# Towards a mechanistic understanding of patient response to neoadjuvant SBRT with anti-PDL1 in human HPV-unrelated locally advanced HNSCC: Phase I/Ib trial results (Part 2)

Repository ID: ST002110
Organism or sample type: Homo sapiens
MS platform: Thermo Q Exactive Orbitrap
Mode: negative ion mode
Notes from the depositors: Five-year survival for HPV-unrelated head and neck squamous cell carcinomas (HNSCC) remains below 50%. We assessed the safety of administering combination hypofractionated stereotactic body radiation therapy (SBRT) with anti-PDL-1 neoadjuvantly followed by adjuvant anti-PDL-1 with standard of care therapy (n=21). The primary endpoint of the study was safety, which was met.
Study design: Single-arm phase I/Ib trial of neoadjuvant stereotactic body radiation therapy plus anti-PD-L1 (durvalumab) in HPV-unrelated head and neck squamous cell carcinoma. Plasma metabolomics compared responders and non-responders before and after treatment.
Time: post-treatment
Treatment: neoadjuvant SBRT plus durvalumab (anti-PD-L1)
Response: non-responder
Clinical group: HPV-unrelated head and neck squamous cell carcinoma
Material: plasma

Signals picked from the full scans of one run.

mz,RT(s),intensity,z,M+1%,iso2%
155.070,105,7.2e4,-,-,-
528.264,105,6.9e4,-,-,-
439.164,105,6.8e4,-,-,-
145.086,105,6.2e4,-,-,-
243.124,105,5.8e4,-,-,-
156.066,105,4.3e4,-,-,-
241.108,105,3.5e4,-,-,-
151.050,105,3.2e4,-,-,-
124.039,105,3.1e4,-,-,-
122.023,105,2.9e4,-,-,-
193.035,105,2.8e4,-,-,-
285.134,105,2.3e4,-,-,-
287.059,105,1.1e5,-,-,-
146.960,105,8.2e4,-,-,-
153.091,105,7.8e4,-,-,-
197.081,105,5.5e4,-,-,-
269.139,105,5.1e4,-,-,-
127.111,105,5.0e4,-,-,-
261.134,105,4.7e4,-,-,-
387.184,105,3.2e4,-,-,-
141.066,105,2.6e4,-,-,-
192.082,106,1.6e5,-,-,-
143.107,106,1.4e5,-,-,-
135.044,106,7.4e4,-,-,-
200.128,106,7.1e4,-,-,-
229.017,106,5.5e4,-,-,-
241.057,106,2.4e4,-,-,-
267.124,106,1.7e4,-,-,-
123.055,106,1.4e5,-,-,-
613.359,106,1.4e5,1,28,-
435.164,106,1.4e5,-,-,-
416.156,106,1.3e5,-,-,-
453.086,106,1.3e5,-,-,-
79.955,106,1.3e5,-,-,-
255.631,106,1.2e5,2,33,-
483.118,106,1.2e5,-,-,-
259.155,106,1.2e5,-,-,-
175.024,106,1.1e5,-,-,-
437.121,106,1.0e5,-,-,-
113.023,106,9.1e4,-,-,-
